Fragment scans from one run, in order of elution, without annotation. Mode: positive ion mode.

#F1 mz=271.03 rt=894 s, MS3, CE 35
235.2616 | 1.00
253.0875 | 0.99
136.6755 | 0.63
242.9603 | 0.60
108.8418 | 0.53
193.1833 | 0.53
175.0310 | 0.34
151.0645 | 0.20
171.0204 | 0.18
207.0501 | 0.16
227.1587 | 0.16
168.8329 | 0.15
162.7160 | 0.15
241.2439 | 0.14
224.8163 | 0.09

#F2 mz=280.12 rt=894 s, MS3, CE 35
199.1435 | 1.00
270.9979 | 0.96
145.0725 | 0.40
162.7582 | 0.32
246.9631 | 0.31
84.9955 | 0.08
204.9863 | 0.08

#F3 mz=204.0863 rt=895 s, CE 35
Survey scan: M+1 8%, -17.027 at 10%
167.9208 | 1.00
144.0019 | 0.74
186.0047 | 0.64
113.9135 | 0.58
126.0519 | 0.52
138.0287 | 0.24
155.9713 | 0.23
144.9701 | 0.16
95.9572 | 0.14
187.0386 | 0.10
126.9558 | 0.08
150.0609 | 0.06
83.9865 | 0.05
162.0285 | 0.05
84.9467 | 0.04
96.9383 | 0.03

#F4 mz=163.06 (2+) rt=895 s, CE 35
144.8683 | 1.00
116.9619 | 0.79
134.9039 | 0.36
126.9161 | 0.11
114.9213 | 0.07
102.9263 | 0.05
96.9801 | 0.05
84.9506 | 0.03

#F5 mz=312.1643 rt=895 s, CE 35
197.0914 | 1.00
213.1613 | 0.40
294.2018 | 0.36
168.9576 | 0.13
200.2012 | 0.13
131.9935 | 0.10
271.3111 | 0.06
281.1081 | 0.06
224.0243 | 0.06
295.0868 | 0.06
252.9043 | 0.05
238.1666 | 0.05
284.7204 | 0.05
266.9897 | 0.04
268.9314 | 0.04
303.2899 | 0.04
186.0854 | 0.03
184.0760 | 0.03
148.9342 | 0.03
258.2044 | 0.03
268.0776 | 0.03
257.0582 | 0.02
206.1652 | 0.02

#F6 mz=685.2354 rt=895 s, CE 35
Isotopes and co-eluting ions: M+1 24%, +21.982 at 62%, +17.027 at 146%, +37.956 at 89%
667.1963 | 1.00
553.1801 | 0.47
505.1176 | 0.22
325.8869 | 0.20
276.9661 | 0.18
342.9290 | 0.17
595.2657 | 0.14

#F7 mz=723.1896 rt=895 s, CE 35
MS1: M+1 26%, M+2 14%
461.6633 | 1.00
596.2695 | 0.97
381.1534 | 0.75
705.5327 | 0.73
704.3777 | 0.36
577.2603 | 0.31
706.6220 | 0.29
604.2342 | 0.26

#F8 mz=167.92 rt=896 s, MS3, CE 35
125.9707 | 1.00
110.0547 | 0.65
149.9237 | 0.47
137.8712 | 0.34
121.9392 | 0.13
97.9618 | 0.07
95.9908 | 0.05
107.9957 | 0.04
108.9716 | 0.04
126.8760 | 0.03
124.0432 | 0.03
139.9209 | 0.03
79.9948 | 0.03
111.8950 | 0.03
71.0706 | 0.03
93.9022 | 0.02

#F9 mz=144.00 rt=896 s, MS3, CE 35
126.0233 | 1.00

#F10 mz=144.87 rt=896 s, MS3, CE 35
126.9846 | 1.00
98.8319 | 0.37
84.9588 | 0.34
114.9657 | 0.12
100.9248 | 0.06
58.9686 | 0.06
80.9193 | 0.04
127.7137 | 0.04
109.0074 | 0.04
97.1171 | 0.04
82.8659 | 0.03
68.9648 | 0.03

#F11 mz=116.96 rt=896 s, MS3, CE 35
98.9149 | 1.00
68.8698 | 0.20
70.7639 | 0.10
81.0221 | 0.02

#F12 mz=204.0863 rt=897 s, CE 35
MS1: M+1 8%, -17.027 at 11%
168.0441 | 1.00
144.0374 | 0.66
186.0557 | 0.59
114.0107 | 0.50
125.9969 | 0.42
137.9833 | 0.23
155.9658 | 0.20
145.0455 | 0.18
95.9024 | 0.14
187.0280 | 0.08
126.9996 | 0.07
83.9951 | 0.05
96.9540 | 0.05
149.9923 | 0.04
162.0848 | 0.04
85.0154 | 0.04
174.0686 | 0.03
59.9548 | 0.02

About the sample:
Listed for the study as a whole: food metagenome, blank sample
Acquired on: LTQ-FT (Thermo Fisher Scientific)
Sample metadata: food: Lactic acid bacteria beverages; organism: food metagenome
Title: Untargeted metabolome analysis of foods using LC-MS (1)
